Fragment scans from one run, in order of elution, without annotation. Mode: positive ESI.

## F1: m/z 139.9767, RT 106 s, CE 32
74.0964,100 / 96.0784,21 / 114.0888,14 / 130.9826,5 / 94.0652,4 / 116.9662,4

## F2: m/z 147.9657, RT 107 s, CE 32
103.9396,100 / 84.9592,39 / 111.0232,27 / 121.0286,25 / 102.0919,24 / 130.0287,23 / 121.9495,21 / 53.9394,20 / 69.9339,19 / 120.0551,17

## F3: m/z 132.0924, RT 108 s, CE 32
86.0964,100 / 69.0700,8

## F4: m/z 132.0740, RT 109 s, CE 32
86.0964,100 / 69.0700,9

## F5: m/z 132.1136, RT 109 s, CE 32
86.0965,100 / 69.0701,10

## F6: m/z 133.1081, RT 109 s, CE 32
87.1001,100 / 86.0964,37 / 56.9424,10 / 70.0734,9 / 86.9529,8 / 88.9682,7 / 104.9638,7 / 74.9531,7 / 100.9327,6 / 118.9431,4

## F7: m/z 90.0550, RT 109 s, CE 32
72.0808,100 / 72.9372,34 / 71.9297,5 / 70.0654,5

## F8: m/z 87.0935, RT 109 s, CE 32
70.0733,100 / 69.0699,50 / 58.0610,12 / 57.0579,7 / 68.9826,6 / 59.0684,5 / 54.0062,5

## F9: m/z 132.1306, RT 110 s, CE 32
86.0964,100 / 69.0699,9

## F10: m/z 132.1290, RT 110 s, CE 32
86.0964,100 / 69.0700,9

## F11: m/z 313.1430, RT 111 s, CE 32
299.0617,100 / 91.0545,54 / 149.0239,43 / 281.0507,29 / 283.0311,18 / 265.0200,12 / 178.8753,7

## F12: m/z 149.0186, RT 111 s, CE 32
149.0221,100 / 62.9819,35 / 105.9349,19 / 121.0275,17 / 111.0229,11 / 84.9596,8 / 106.9919,7 / 55.9348,6 / 123.9458,5 / 125.0028,4

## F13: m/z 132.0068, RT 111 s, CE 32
86.0964,100 / 69.0701,7 / 53.5631,3 / 57.9477,3

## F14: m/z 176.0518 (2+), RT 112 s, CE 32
90.0150,100 / 143.0015,63 / 81.0098,44 / 124.9910,44 / 161.0123,35 / 124.0283,35 / 69.0337,26 / 99.0201,24 / 87.0442,18 / 115.0224,17

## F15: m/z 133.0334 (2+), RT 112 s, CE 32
56.9424,100 / 87.1000,98 / 104.9633,97 / 88.9683,78 / 74.9527,73 / 118.9425,58 / 86.9528,52 / 72.9371,45 / 86.0965,40 / 90.9476,36

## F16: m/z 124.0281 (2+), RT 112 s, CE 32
56.9650,100 / 161.0122,86 / 143.0016,84 / 69.0336,51 / 90.0150,48 / 71.9521,32 / 96.0421,31 / 140.0336,25 / 105.9350,19 / 112.0387,16

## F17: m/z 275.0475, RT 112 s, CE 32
149.0185,100 / 62.9819,4

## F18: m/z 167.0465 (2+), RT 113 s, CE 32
84.9598,100 / 105.9347,88 / 149.9612,71 / 99.0034,33 / 123.9453,29 / 149.0234,28 / 139.0180,23 / 161.0121,20 / 90.0152,19 / 121.0077,18

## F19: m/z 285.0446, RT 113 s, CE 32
184.9924,100 / 271.0310,40 / 149.0186,39 / 268.9784,32 / 130.9818,31 / 142.9816,30 / 211.0082,23 / 199.0084,22 / 116.9658,20 / 198.9669,20

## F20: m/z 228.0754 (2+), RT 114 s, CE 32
183.9122,100 / 201.9225,34 / 230.0000,23 / 213.9221,18 / 203.9384,9 / 229.9193,8 / 219.9341,8 / 196.9194,7 / 185.9267,6 / 211.9911,6

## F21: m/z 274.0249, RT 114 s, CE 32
188.0236,100 / 229.9991,62 / 161.9726,36 / 149.0191,31 / 187.9865,31 / 211.9870,27 / 170.0135,25 / 206.0335,25 / 201.9695,16 / 144.0331,16

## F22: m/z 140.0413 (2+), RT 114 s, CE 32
74.0964,100 / 96.0782,22 / 114.0892,16 / 130.9819,7

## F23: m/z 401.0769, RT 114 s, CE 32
149.0186,100 / 275.0478,29 / 116.4728,4 / 110.4594,3 / 84.6858,3 / 53.4900,3

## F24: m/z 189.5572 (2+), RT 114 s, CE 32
100.9911,100 / 84.9598,76 / 161.0123,48 / 143.0018,39 / 56.9651,35 / 179.0224,19 / 98.9751,9 / 119.0017,7 / 124.9911,7 / 102.9702,5

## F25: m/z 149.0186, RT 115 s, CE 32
105.9351,100 / 121.0288,69 / 84.9600,59 / 106.9922,53 / 62.9821,49 / 93.0131,39 / 55.9348,39 / 111.0227,35 / 121.0088,29 / 117.9342,16

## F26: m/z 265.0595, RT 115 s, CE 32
98.9758,100 / 175.0277,86 / 203.0226,77 / 119.0170,72 / 158.9972,59 / 208.8853,51 / 161.0123,48 / 144.9823,45 / 193.0390,38 / 179.0232,33

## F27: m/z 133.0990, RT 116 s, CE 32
87.1001,100 / 86.0965,26 / 56.9424,7 / 104.9637,6 / 88.9688,6 / 74.9526,6 / 86.9527,5 / 100.9324,3 / 118.9429,3

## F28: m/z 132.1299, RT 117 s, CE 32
86.0964,100

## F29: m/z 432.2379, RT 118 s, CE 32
319.1546,100 / 301.1436,56 / 206.0711,18 / 188.0602,14 / 170.0496,9 / 224.0768,5 / 171.0347,4 / 202.8099,3 / 351.8242,3

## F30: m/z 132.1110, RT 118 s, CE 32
86.0965,100

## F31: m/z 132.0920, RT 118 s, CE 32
86.0964,100

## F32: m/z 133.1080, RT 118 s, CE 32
87.1001,100 / 86.0965,32 / 133.1055,5 / 104.9639,5 / 86.9526,4 / 74.9531,4 / 88.9685,4 / 56.9426,4 / 100.9320,3 / 118.9433,3

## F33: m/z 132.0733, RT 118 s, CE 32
86.0964,100

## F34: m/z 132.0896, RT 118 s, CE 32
86.0964,100

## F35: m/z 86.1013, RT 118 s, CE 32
53.0025,100 / 69.0700,82

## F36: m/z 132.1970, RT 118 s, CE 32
86.0964,100 / 87.1001,3

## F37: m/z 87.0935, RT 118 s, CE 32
69.0700,100 / 68.9825,15 / 53.0027,12 / 70.0730,9

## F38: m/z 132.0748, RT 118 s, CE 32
86.0964,100

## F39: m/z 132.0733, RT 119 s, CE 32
86.0965,100

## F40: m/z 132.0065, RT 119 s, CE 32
86.0964,100

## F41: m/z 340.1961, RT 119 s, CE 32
132.1018,100 / 86.0964,55

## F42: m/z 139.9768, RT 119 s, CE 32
74.0965,100 / 114.0894,17 / 96.0783,16 / 130.9818,7 / 112.0751,4 / 94.0648,3

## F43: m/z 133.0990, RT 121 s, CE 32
87.1001,100 / 56.9425,50 / 104.9635,38 / 86.0963,36 / 88.9685,33 / 74.9528,32 / 86.9528,30 / 118.9422,24 / 72.9372,17 / 100.9323,17

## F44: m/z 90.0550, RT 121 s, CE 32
72.0808,100 / 72.9372,30 / 70.0653,5 / 71.9295,4

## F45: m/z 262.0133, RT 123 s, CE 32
193.9876,100 / 175.9772,19 / 90.9489,13

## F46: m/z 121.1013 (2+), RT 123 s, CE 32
84.9598,100 / 111.0234,29 / 78.9973,14 / 93.0128,13 / 93.0697,11 / 97.0076,7 / 102.9707,5 / 91.9408,5 / 121.1013,4 / 58.9427,4

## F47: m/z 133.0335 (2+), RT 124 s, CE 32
104.9634,100 / 56.9425,88 / 74.9529,67 / 118.9428,63 / 88.9685,52 / 72.9372,51 / 87.1002,41 / 90.9478,41 / 86.9528,40 / 102.9480,26

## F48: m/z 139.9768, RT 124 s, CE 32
74.0964,100 / 96.0782,27 / 114.0887,16 / 130.9823,6

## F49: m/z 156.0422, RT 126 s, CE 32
156.0416,100 / 128.0689,14 / 128.9864,10 / 143.0025,8 / 130.0612,8 / 91.9400,8 / 112.0522,7 / 92.9479,7 / 110.0729,7 / 110.9577,6

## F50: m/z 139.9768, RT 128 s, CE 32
74.0965,100 / 96.0784,27 / 114.0891,17 / 130.9823,6 / 94.0644,4

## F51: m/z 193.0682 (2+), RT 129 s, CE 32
136.0620,100 / 170.0654,58 / 84.9599,38 / 164.9819,26 / 165.0125,25 / 175.0286,24 / 174.9919,23 / 146.9975,22 / 56.0497,22 / 100.9917,18

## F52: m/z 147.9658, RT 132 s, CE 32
103.9393,100 / 84.9597,52 / 121.9500,37 / 130.0284,31 / 111.0234,30 / 106.9921,27 / 53.9394,27 / 97.0080,23 / 121.0292,23 / 102.0915,22

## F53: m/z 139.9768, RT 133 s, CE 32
74.0964,100 / 96.0783,23 / 114.0888,17 / 130.9820,5

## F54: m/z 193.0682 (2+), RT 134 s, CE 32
84.9597,100 / 165.0078,89 / 164.9823,85 / 146.9966,77 / 174.9909,63 / 128.9859,55 / 100.9910,53 / 178.9557,49 / 146.9673,48 / 147.0263,32

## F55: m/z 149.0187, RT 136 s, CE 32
105.9350,100 / 121.0273,64 / 111.0231,50 / 84.9599,47 / 106.9924,32 / 55.9347,31 / 123.9453,28 / 125.0028,22 / 72.9370,18 / 71.9290,13

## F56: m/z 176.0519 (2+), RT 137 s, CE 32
90.0151,100 / 99.0203,65 / 55.9347,35 / 72.9373,32 / 90.9477,30 / 179.0233,22 / 147.9580,20 / 130.9790,20 / 143.0011,18 / 56.9651,16

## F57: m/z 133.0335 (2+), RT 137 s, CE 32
104.9634,100 / 56.9425,95 / 118.9426,69 / 74.9528,68 / 88.9684,53 / 72.9372,52 / 90.9477,47 / 86.9527,38 / 102.9474,26 / 100.9322,23

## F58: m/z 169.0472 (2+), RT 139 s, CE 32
150.9660,100 / 132.9585,87 / 104.9631,87 / 108.9592,60 / 105.9345,52 / 72.9372,43 / 90.9474,40 / 93.9355,40 / 186.9347,26 / 106.9449,25

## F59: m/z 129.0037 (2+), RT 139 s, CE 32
84.0443,100 / 112.1124,58 / 115.0150,32 / 84.0809,30 / 69.0338,21 / 86.0594,21 / 94.9908,20 / 96.9376,19 / 68.9975,19 / 85.9854,17

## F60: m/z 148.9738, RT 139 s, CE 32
121.0283,100 / 105.9344,80 / 111.0234,74 / 84.9599,73 / 106.9925,54 / 125.0024,36 / 55.9346,29 / 93.0125,24 / 121.0083,23 / 78.9970,19

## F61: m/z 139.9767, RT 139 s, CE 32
74.0964,100 / 96.0786,29 / 114.0888,18 / 94.0647,4

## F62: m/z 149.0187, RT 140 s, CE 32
105.9348,100 / 121.0268,58 / 111.0232,48 / 84.9598,47 / 106.9921,38 / 55.9347,30 / 125.0018,25 / 123.9457,22 / 72.9370,20 / 71.9291,13

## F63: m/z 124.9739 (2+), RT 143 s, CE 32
111.0235,100 / 124.9742,42 / 92.9003,30 / 97.0286,26 / 93.0131,23 / 88.9533,21 / 97.0405,16 / 82.0651,16 / 97.0080,15 / 108.0450,15

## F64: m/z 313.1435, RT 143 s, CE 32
299.0619,100 / 91.0546,35 / 149.0234,19 / 281.0518,18 / 283.0287,15 / 285.0502,6 / 265.0208,6

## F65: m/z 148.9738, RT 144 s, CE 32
111.0233,100 / 121.0282,89 / 84.9597,85 / 105.9349,67 / 106.9921,59 / 125.0030,53 / 139.0174,25 / 121.0074,23 / 97.0071,22 / 55.9345,21

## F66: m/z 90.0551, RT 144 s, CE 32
72.0809,100 / 72.9372,29 / 71.9294,5 / 70.0652,5

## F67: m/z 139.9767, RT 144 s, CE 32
74.0964,100 / 96.0785,25 / 114.0890,17

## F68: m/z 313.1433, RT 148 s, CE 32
299.0616,100 / 91.0543,36 / 281.0522,22 / 149.0237,21 / 283.0319,16 / 299.1328,8 / 297.0471,6 / 265.0206,6 / 300.0616,5 / 71.0866,5

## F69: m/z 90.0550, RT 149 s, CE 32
72.0809,100 / 72.9372,22 / 71.9293,5 / 70.0652,5

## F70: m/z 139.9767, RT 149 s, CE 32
74.0965,100 / 96.0784,24 / 114.0889,16

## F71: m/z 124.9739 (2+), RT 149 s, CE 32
111.0232,100 / 124.9746,26 / 92.9010,23 / 93.0130,23 / 97.0078,22 / 97.0286,22 / 88.9529,20 / 108.0444,15 / 82.0658,14 / 133.9794,11

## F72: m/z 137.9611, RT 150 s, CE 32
121.0288,100 / 110.0597,92 / 95.0866,45 / 120.0443,41 / 117.1504,26 / 119.9430,25

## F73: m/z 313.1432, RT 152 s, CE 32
299.0610,100 / 91.0545,30 / 281.0496,21 / 149.0243,16 / 283.0290,13 / 265.0205,8 / 299.1318,7 / 297.0452,6 / 295.1954,5 / 237.2436,4

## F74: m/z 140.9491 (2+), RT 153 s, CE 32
116.9668,100 / 130.9823,96 / 113.0215,73 / 96.9625,63 / 80.9450,44 / 75.0996,43 / 123.1164,41 / 98.9555,35 / 82.9474,30 / 90.9028,29

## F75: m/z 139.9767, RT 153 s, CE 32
74.0965,100 / 96.0783,21 / 114.0892,15

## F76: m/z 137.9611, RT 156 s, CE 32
121.0289,100 / 110.0601,85 / 95.0850,47 / 61.9799,29

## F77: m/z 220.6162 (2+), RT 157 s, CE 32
90.9763,100 / 84.9597,93 / 161.0127,65 / 190.9681,63 / 213.0972,63 / 202.9693,41 / 202.8987,34 / 239.0955,33 / 130.9791,32 / 93.5063,27

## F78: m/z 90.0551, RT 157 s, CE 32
72.0808,100 / 72.9372,22 / 71.9292,5 / 70.0652,4

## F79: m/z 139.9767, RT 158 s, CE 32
74.0965,100 / 96.0783,23 / 114.0894,17 / 94.0649,4 / 112.0396,3 / 130.9805,3

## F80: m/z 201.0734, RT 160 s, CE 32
201.0731,100 / 159.0130,26 / 186.9637,17 / 173.0485,8 / 187.0162,7 / 183.9133,7 / 84.9597,6 / 184.9135,6 / 158.9765,6 / 144.9972,5

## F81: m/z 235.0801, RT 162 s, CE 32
83.0218,100 / 175.0475,68 / 220.9056,58 / 220.9815,57 / 179.1081,52 / 190.9674,51 / 204.9843,50 / 202.9685,44 / 140.9076,37

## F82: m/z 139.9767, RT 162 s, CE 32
74.0965,100 / 96.0783,25 / 114.0889,17

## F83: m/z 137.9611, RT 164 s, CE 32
121.0286,100 / 110.0593,78 / 95.0859,47 / 120.0450,40 / 121.1009,40 / 103.9865,35

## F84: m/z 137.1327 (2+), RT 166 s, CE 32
118.9429,100 / 95.0852,95 / 90.9478,86 / 74.9530,81 / 106.9439,72 / 81.0704,67 / 109.0648,47 / 108.9600,38 / 93.9359,36 / 137.1322,33

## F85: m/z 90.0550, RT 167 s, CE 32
72.0809,100 / 72.9372,16 / 70.0653,5 / 71.9292,4

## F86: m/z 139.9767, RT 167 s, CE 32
74.0964,100 / 96.0782,26 / 114.0891,19 / 94.0647,4

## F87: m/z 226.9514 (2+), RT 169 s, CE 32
228.9991,100 / 90.9767,18 / 210.9902,15 / 192.9813,8 / 247.0132,8 / 183.9095,7 / 230.9949,5 / 212.9603,5 / 158.9629,4 / 209.0252,3

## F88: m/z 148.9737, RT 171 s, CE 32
111.0237,100 / 84.9597,95 / 121.0282,84 / 106.9921,64 / 125.0030,42 / 105.9346,32 / 93.0124,23 / 121.0072,21 / 139.0177,21 / 78.9969,18

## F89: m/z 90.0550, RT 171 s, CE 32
72.0809,100 / 72.9372,15 / 71.9293,5 / 70.0654,4

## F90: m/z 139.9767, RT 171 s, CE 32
74.0965,100 / 96.0785,23 / 114.0887,16

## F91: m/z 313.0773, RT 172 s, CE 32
299.0617,100 / 91.0546,25 / 281.0497,18 / 283.0315,14 / 149.0240,9 / 265.0210,5 / 299.1396,4 / 297.0445,4

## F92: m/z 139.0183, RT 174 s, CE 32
95.0859,100 / 83.0491,67 / 121.0284,67 / 121.1007,66 / 93.0699,65 / 74.0967,65 / 96.0779,33 / 88.9530,28

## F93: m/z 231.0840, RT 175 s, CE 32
231.0839,100 / 203.0228,20 / 185.0134,19 / 84.9598,19 / 183.9125,19 / 136.9043,15 / 159.0330,12 / 174.9004,10 / 217.9529,8 / 56.9648,8

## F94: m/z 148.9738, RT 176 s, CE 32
84.9597,100 / 111.0235,86 / 121.0284,76 / 106.9921,65 / 125.0023,41 / 105.9343,40 / 93.0124,28 / 121.0076,24 / 78.9969,23 / 139.0181,18

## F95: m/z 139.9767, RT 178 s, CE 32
74.0964,100 / 96.0784,20 / 114.0889,15

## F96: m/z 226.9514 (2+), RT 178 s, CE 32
228.9988,100 / 90.9764,23 / 210.9884,16 / 192.9781,11 / 247.0096,8 / 183.9106,8 / 231.0021,5 / 209.0303,4 / 132.9045,4 / 212.9612,3

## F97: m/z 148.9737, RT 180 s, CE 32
84.9598,100 / 111.0237,75 / 121.0284,66 / 106.9919,62 / 105.9346,36 / 125.0033,31 / 93.0125,23 / 121.0074,19 / 78.9967,15 / 139.0176,15

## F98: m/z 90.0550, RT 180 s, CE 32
72.0808,100 / 72.9372,16 / 71.9294,6 / 70.0653,5

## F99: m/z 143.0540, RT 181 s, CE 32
98.9594,100 / 69.0333,99 / 84.9595,79 / 98.0606,74 / 128.9865,72 / 115.0866,68 / 125.0250,66 / 97.0652,45 / 97.0290,43 / 129.9854,37

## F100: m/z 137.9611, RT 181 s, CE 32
110.0608,100 / 121.0291,75 / 121.1009,55 / 95.0865,44 / 95.0483,35 / 77.0191,30

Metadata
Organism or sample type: Homo sapiens
Mass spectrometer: Thermo Q Exactive HF-X Orbitrap
Run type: standard
Material: NIST SRM 1950 blood plasma
Sample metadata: chromatography: Reversed phase; Acquity UPLC HSS T3 C18 (100 x 2.1mm, 1.8um)
Data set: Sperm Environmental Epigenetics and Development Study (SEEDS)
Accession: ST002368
